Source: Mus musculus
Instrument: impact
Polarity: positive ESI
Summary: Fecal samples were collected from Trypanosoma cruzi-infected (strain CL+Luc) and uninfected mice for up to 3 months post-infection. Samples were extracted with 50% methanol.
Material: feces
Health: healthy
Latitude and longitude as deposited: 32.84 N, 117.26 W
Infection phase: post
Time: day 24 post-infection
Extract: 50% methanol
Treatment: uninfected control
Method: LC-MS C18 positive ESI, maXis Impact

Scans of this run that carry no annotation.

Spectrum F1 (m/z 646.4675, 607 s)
115.080 475
117.095 875
133.090 302
157.107 312
157.125 312
175.137 626
233.177 462
313.200 356
347.206 303
359.228 483
371.241 404
380.248 639
388.247 787
388.748 427
389.253 959
395.252 305
405.250 407
409.270 500
417.268 683
417.770 455
438.289 526
438.789 324
446.286 720
446.791 364
447.293 999
463.290 466
475.307 887
475.813 341
496.332 392
504.329 491
505.334 675
563.376 438
643.423 554
643.762 320
644.095 803
644.434 333

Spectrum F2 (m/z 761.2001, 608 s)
117.095 866
157.126 306
175.136 557
186.129 282
351.229 484
371.243 301
375.227 273
380.250 765
380.753 289
389.250 604
409.272 748
409.770 657
438.289 999
438.793 590
447.296 791
467.312 718
467.816 517
468.316 386
496.334 640
496.835 596
505.336 512
525.354 569
525.855 473
554.374 313
554.876 314
563.370 270
583.395 350
621.418 434
641.438 279
679.463 503
680.464 271
731.827 532
737.504 764

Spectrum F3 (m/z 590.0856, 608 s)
108.091 342
115.080 286
117.095 519
157.128 264
175.136 278
233.180 270
389.252 866
438.791 255
447.295 999
505.335 611
563.376 524
587.552 806
588.556 500

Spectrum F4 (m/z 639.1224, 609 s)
87.049 504
99.085 525
108.090 624
115.080 630
117.095 995
137.111 357
157.125 719
175.136 846
186.129 310
233.179 512
313.205 271
347.205 408
389.252 992
390.258 267
405.249 586
409.273 321
419.265 490
429.290 288
447.294 999
453.298 326
505.336 848
563.379 544
621.419 533
635.421 298
635.670 707
635.918 538
636.932 381
637.189 385
637.436 563

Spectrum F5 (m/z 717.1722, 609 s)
87.049 543
99.085 620
115.079 804
117.095 994
133.091 545
157.126 970
175.137 999
333.194 519
405.249 668
417.264 523
447.294 584
453.295 504
463.294 481
468.301 525
477.303 495
497.317 624
505.334 564
526.344 509
535.343 500
593.389 541
637.410 487
651.427 490
663.109 619
695.460 549
714.484 465
715.472 632

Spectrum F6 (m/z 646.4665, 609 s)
117.095 999
133.089 325
175.138 661
186.128 331
313.204 443
331.214 314
351.226 400
359.224 462
371.242 292
380.248 414
388.245 554
388.748 304
389.253 882
405.250 672
409.272 621
417.267 630
417.766 367
438.289 591
445.282 278
446.289 729
446.792 438
447.294 890
448.297 300
463.290 457
467.312 457
475.305 495
475.810 323
504.332 426
504.828 378
505.338 652
521.334 280
533.348 424
563.377 454
643.434 285
644.094 391
644.430 435

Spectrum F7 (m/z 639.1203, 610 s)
87.049 522
99.085 500
108.091 706
115.079 499
117.096 801
157.126 425
175.136 753
233.177 601
331.211 377
361.223 351
389.251 639
395.255 325
405.252 313
409.271 356
419.260 497
424.273 316
447.294 999
453.294 485
477.307 398
482.315 315
487.330 318
505.339 653
511.340 360
563.380 831
593.390 378
621.419 695
635.423 410
635.675 496
637.188 547
637.434 517

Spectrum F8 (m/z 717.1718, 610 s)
87.048 505
89.065 400
99.086 457
115.080 632
117.096 999
133.090 534
157.126 682
175.135 702
233.179 535
389.252 560
432.275 392
447.298 494
453.299 396
454.293 453
512.332 446
563.379 491
621.418 501
679.461 634

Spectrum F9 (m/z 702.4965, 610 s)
87.049 558
99.085 459
115.079 355
117.095 999
133.089 495
157.126 591
175.137 660
233.179 352
361.220 319
389.254 383
395.256 332
405.250 374
417.268 343
419.268 300
424.274 301
447.293 471
463.290 296
475.308 348
477.304 396
504.324 315
682.799 320
698.988 745
699.479 856
699.726 450
699.971 668
700.225 360
700.461 536
700.712 347

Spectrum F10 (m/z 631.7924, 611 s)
87.049 242
115.079 227
117.096 697
157.126 230
175.135 357
186.128 219
233.177 217
313.200 331
351.224 258
361.224 374
366.233 380
380.249 274
389.253 655
395.253 615
395.757 213
409.270 444
419.265 512
424.275 800
424.780 283
438.292 419
438.792 212
447.294 999
453.298 511
453.796 374
467.310 366
477.305 276
482.317 673
496.329 263
505.334 340
511.338 452
511.842 223
535.342 266
563.382 315
628.749 475
629.086 397
629.424 477

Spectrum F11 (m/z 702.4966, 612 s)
87.049 383
99.085 534
108.091 546
115.080 353
117.095 999
133.089 562
157.126 743
175.137 627
177.116 344
233.179 346
361.219 377
389.251 521
419.263 435
424.271 399
432.271 331
446.281 329
447.294 635
475.303 332
477.306 506
505.339 366
563.379 444
679.462 340
698.992 508
699.480 643
699.725 513
699.978 718
700.223 347
700.470 384
700.704 357

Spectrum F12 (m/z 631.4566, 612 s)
117.095 999
157.112 288
175.135 655
186.129 320
233.179 347
313.202 495
331.210 288
361.223 515
366.231 468
380.248 583
389.253 850
395.254 917
409.270 762
419.265 686
424.275 614
424.775 382
438.294 730
438.793 349
447.295 944
448.298 307
453.296 937
453.799 445
467.315 394
467.819 339
477.305 618
482.318 846
482.817 332
505.338 493
511.340 382
511.837 323
535.347 353
540.357 464
569.384 305
621.422 296
628.752 310
629.420 387

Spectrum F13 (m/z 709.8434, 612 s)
99.086 358
115.079 328
117.095 856
133.090 330
157.125 478
175.136 490
233.178 348
313.200 335
363.201 355
389.256 497
396.243 441
409.269 373
421.242 329
425.268 563
447.296 540
454.286 555
483.310 446
483.804 320
490.314 415
505.332 333
512.326 375
512.827 370
541.348 312
541.845 340
563.377 399
653.437 830
653.779 999
654.108 385
654.445 330
687.469 481
687.802 449
688.130 420
706.800 459
707.128 347
707.467 727
707.805 432

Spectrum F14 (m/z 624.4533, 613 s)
87.048 29
99.085 22
108.091 52
115.079 27
117.094 54
137.112 27
157.127 40
166.133 23
175.137 52
186.127 22
233.177 25
361.223 21
389.256 35
419.262 30
429.289 22
433.283 23
447.295 50
477.991 47
491.317 20
505.336 50
540.007 105
558.016 30
563.381 22
607.407 25
621.415 65
622.031 999

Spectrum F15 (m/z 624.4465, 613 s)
87.049 33
108.090 32
115.080 36
117.095 78
137.111 27
157.128 31
175.137 37
233.180 28
313.204 25
331.213 31
361.220 22
375.237 21
389.254 46
393.974 33
419.262 21
431.283 21
433.281 21
447.294 64
475.993 20
477.988 36
505.335 30
540.011 111
558.017 39
563.381 50
607.402 21
621.418 54
622.031 999
622.422 30

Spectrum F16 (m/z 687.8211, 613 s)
87.049 265
89.064 193
108.091 464
115.079 340
117.095 577
133.089 221
157.126 443
175.138 580
233.180 207
313.204 204
389.251 405
419.261 243
424.273 201
439.283 197
447.297 361
453.297 222
477.305 329
505.336 318
511.333 248
563.375 326
621.420 218
665.446 236
671.444 216
679.463 238
684.459 325
684.718 443
684.965 981
685.215 961
685.467 999
685.715 545
685.957 264

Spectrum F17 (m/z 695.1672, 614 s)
115.081 377
117.095 999
133.090 410
151.089 383
157.108 334
157.126 500
175.136 686
233.177 392
313.199 337
374.235 372
377.216 335
389.253 370
402.259 350
403.252 592
419.265 326
432.271 597
432.774 443
435.258 402
438.289 561
447.295 679
461.295 868
467.315 343
490.314 703
505.335 573
519.334 533
548.354 325
577.378 379
621.419 411
638.766 934
639.104 982
639.439 488
692.128 518
692.464 463
692.791 889
693.135 609
693.453 765

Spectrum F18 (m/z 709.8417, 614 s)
115.080 352
117.095 561
133.090 309
157.127 292
175.137 433
351.230 278
363.198 334
367.226 302
380.248 389
389.256 483
396.245 539
409.267 296
409.775 287
425.265 385
438.291 338
447.296 488
454.285 349
454.793 311
467.308 320
483.302 405
496.331 272
505.337 416
512.329 329
541.350 338
563.377 259
570.368 276
653.438 326
653.771 452
679.463 315
687.466 980
687.802 999
688.136 752
688.464 271
707.467 623
707.799 474
708.137 375

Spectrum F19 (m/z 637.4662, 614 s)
117.096 512
157.128 320
175.138 419
361.224 253
380.249 430
389.255 616
395.256 345
419.262 350
447.298 628
453.295 255
477.305 407
482.314 360
505.339 537
511.340 271
563.379 371
593.385 249
621.411 451
634.094 569
634.428 622
634.920 860
635.113 297
635.169 836
635.414 999
635.668 296

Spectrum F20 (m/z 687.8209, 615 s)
99.086 432
108.091 354
115.080 506
117.095 821
157.127 444
175.136 619
186.127 293
313.200 413
331.214 321
389.255 509
391.232 287
424.275 295
433.281 343
447.294 650
453.292 307
468.300 443
505.332 476
526.341 286
563.377 636
621.416 445
679.463 463
684.459 312
684.719 376
684.964 742
685.214 999
685.464 806
685.717 495

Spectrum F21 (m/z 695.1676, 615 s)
99.085 360
117.096 999
133.089 453
157.127 420
175.137 610
233.178 359
313.199 356
319.178 375
374.229 507
380.249 485
389.251 676
403.250 573
409.273 541
432.274 851
433.278 452
435.259 343
438.291 402
447.293 599
461.294 893
461.795 417
468.304 333
489.319 342
490.315 632
505.336 512
519.336 514
563.377 425
577.379 332
621.421 336
638.770 348
639.098 517
672.787 400
673.125 359
673.456 398
692.130 340
692.787 510
693.453 579

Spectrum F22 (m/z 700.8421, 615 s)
99.085 76
117.095 181
133.091 90
151.090 77
157.126 89
175.138 130
177.116 68
186.129 78
233.179 82
377.214 63
380.246 68
389.253 123
409.270 85
447.297 153
467.316 66
490.310 68
505.334 137
519.334 72
548.362 103
563.376 128
621.421 113
667.424 78
679.460 107
696.799 69
697.131 572
697.466 999
697.800 782
698.135 328
698.474 191
698.988 68

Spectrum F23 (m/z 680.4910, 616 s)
115.080 386
117.095 999
157.125 494
175.137 623
333.192 338
381.242 494
389.252 588
391.231 362
402.263 392
409.272 454
410.260 620
417.271 345
431.279 367
433.278 383
439.278 597
439.781 348
446.285 454
447.297 583
453.297 349
467.306 340
468.300 503
482.318 331
496.332 432
497.321 411
505.334 547
526.341 431
526.844 381
563.379 491
621.423 382
624.090 409
624.426 536
677.454 719
677.781 490
678.117 628
678.448 882
678.697 386

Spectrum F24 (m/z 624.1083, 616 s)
117.095 55
175.136 37
313.201 32
389.254 53
433.278 39
447.293 66
477.995 34
505.336 62
540.007 112
549.361 34
558.016 42
563.377 38
621.419 89
622.030 999

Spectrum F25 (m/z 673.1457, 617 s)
87.048 148
99.084 152
108.091 199
115.079 256
117.094 386
157.126 340
175.137 433
233.177 181
389.253 220
391.234 164
405.246 199
438.292 156
447.292 323
449.278 176
460.295 161
475.304 135
503.321 136
505.334 228
507.319 164
563.372 211
621.424 207
623.401 146
671.442 999

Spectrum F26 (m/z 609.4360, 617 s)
87.048 384
99.085 311
108.091 536
115.080 246
117.096 623
137.110 392
157.126 434
166.132 323
175.136 614
186.129 335
313.202 238
331.214 313
371.247 208
389.252 764
409.270 349
429.283 303
438.290 280
447.294 999
491.322 232
505.336 718
549.364 225
563.377 547
564.387 251
606.385 255

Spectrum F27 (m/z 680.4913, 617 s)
117.096 693
157.108 330
157.125 461
175.138 638
177.116 322
186.127 322
233.179 401
333.193 433
351.227 374
352.221 351
371.243 399
380.247 392
381.239 516
389.253 747
409.269 533
410.261 724
431.282 327
433.279 353
438.292 740
439.280 999
447.297 816
449.271 433
467.309 566
468.298 894
468.805 399
496.336 356
496.831 327
497.324 530
497.819 322
505.338 493
526.346 422
526.845 337
624.095 460
677.449 470
678.115 548
678.449 489

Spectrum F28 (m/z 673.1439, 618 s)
87.049 521
99.084 429
108.090 584
115.080 363
117.095 816
157.126 493
175.137 626
233.178 451
313.202 279
380.247 286
388.247 376
389.253 589
391.231 301
405.252 386
409.272 391
438.292 312
446.289 351
447.297 555
475.308 449
504.329 336
505.335 632
563.377 493
621.416 454
671.438 999

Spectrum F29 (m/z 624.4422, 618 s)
117.095 42
389.252 50
402.263 27
431.284 28
447.295 50
460.302 28
477.989 54
489.321 32
505.335 44
540.007 87
558.014 33
563.375 40
621.421 62
622.030 999

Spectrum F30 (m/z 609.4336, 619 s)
108.090 563
117.096 646
137.111 406
175.139 481
389.254 875
409.271 578
438.288 452
447.292 999
467.312 367
505.338 972
563.378 857

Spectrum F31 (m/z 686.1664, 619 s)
117.096 191
175.137 116
381.239 102
389.254 147
391.234 99
409.269 107
410.260 121
438.287 94
439.283 145
447.295 214
468.302 85
497.321 120
505.335 155
526.346 120
555.367 105
563.381 118
621.419 106
623.409 96
679.463 121
681.439 93
682.457 654
682.702 102
682.791 999
682.948 115
683.126 871
683.457 361
683.791 160

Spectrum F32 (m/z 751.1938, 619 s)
89.064 274
99.085 297
108.092 477
115.080 279
117.095 999
133.089 254
137.111 252
151.091 302
157.128 483
175.137 758
233.175 278
389.247 291
391.231 254
419.267 249
424.263 245
439.278 278
446.284 300
447.294 321
468.297 338
505.330 381
563.374 255
621.413 338
673.125 379
673.452 339
679.448 264
702.143 326
702.477 263
708.218 335
709.471 329
736.502 350
737.497 310
747.501 268
749.525 829

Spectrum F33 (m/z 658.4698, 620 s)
87.049 367
99.085 423
108.091 663
115.080 590
117.096 999
137.111 382
157.126 549
175.137 798
233.178 566
313.205 292
371.247 394
389.252 652
405.247 305
409.269 305
419.265 318
424.277 428
447.295 718
453.297 322
463.289 311
467.316 362
505.335 720
563.377 594
621.421 567
654.962 340
655.465 340
656.430 382
656.676 352
656.932 322

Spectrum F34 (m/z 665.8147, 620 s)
99.086 132
117.095 326
133.090 133
157.124 135
175.137 241
233.178 171
313.201 140
351.231 145
359.224 137
380.252 206
388.246 254
389.251 350
405.247 156
409.271 241
417.265 232
417.768 185
431.283 133
438.288 310
446.291 393
446.788 175
447.294 349
463.288 149
467.312 259
475.309 356
475.814 142
496.830 136
504.331 227
505.338 246
521.334 125
533.357 155
563.378 193
662.950 700
663.200 946
663.446 999
663.704 449
663.955 202

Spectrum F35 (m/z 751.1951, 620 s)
87.049 602
89.064 389
99.086 707
108.090 516
117.096 980
157.127 539
175.136 887
177.118 430
233.177 404
389.243 573
409.268 440
410.259 456
431.277 404
447.285 999
468.300 402
475.296 387
483.300 419
490.314 419
505.331 653
519.334 412
621.415 475
672.785 514
673.122 492
673.453 498
679.455 574
696.791 391
697.449 460
707.955 384
736.160 387
736.499 597
737.501 696
747.502 365
749.522 670

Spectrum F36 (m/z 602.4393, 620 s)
117.095 430
157.110 134
175.137 320
186.128 142
233.177 230
313.201 330
322.209 177
331.211 292
342.220 161
351.229 266
371.243 290
380.250 539
380.750 290
389.253 725
390.258 186
400.264 166
409.270 664
409.771 433
429.283 172
438.290 646
438.791 320
445.284 128
447.294 999
448.300 214
466.308 161
467.311 555
467.810 231
496.329 501
496.833 164
503.320 130
505.337 528
506.339 140
525.355 269
525.856 178
554.376 152
563.376 253

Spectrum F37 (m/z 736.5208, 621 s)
99.085 514
115.078 620
117.095 793
133.090 507
157.126 690
175.135 999
410.258 579
417.266 544
424.273 572
446.292 648
447.296 767
449.272 590
468.298 705
504.332 594
607.406 533
651.429 533
681.450 488
687.461 622
687.801 542
716.816 590
717.160 492
719.227 536
732.744 681
732.992 501
733.247 856
733.492 837

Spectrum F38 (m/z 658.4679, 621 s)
87.049 462
99.085 491
108.090 355
115.080 398
117.096 789
157.125 490
175.137 795
233.180 338
371.245 422
380.245 443
389.254 999
395.252 363
409.268 421
419.263 487
424.274 517
438.291 409
447.296 903
453.292 486
467.310 457
477.304 394
482.317 503
505.335 776
540.359 384
563.377 874
593.389 371
621.418 634
651.429 527

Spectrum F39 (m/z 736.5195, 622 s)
87.049 787
99.085 918
117.096 633
133.091 605
157.126 677
175.137 808
177.119 590
389.253 640
424.273 609
431.280 590
439.282 953
446.284 546
447.296 986
461.292 546
468.305 525
482.310 522
505.333 633
535.346 555
541.352 533
695.453 542
721.482 733
721.824 503
723.492 535
732.998 999
733.243 951
733.486 546

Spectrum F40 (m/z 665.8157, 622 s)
117.096 281
157.128 162
175.136 203
347.209 130
351.231 142
359.223 130
380.249 294
388.247 312
389.254 270
405.248 198
409.268 299
417.266 290
438.290 285
438.792 136
446.288 453
446.790 165
447.292 356
448.294 133
463.289 130
467.311 154
467.815 170
475.306 303
475.810 136
496.327 140
504.330 290
504.828 143
505.336 290
525.355 130
533.854 133
563.376 152
621.420 148
662.950 571
663.199 874
663.448 999
663.699 404
663.949 182
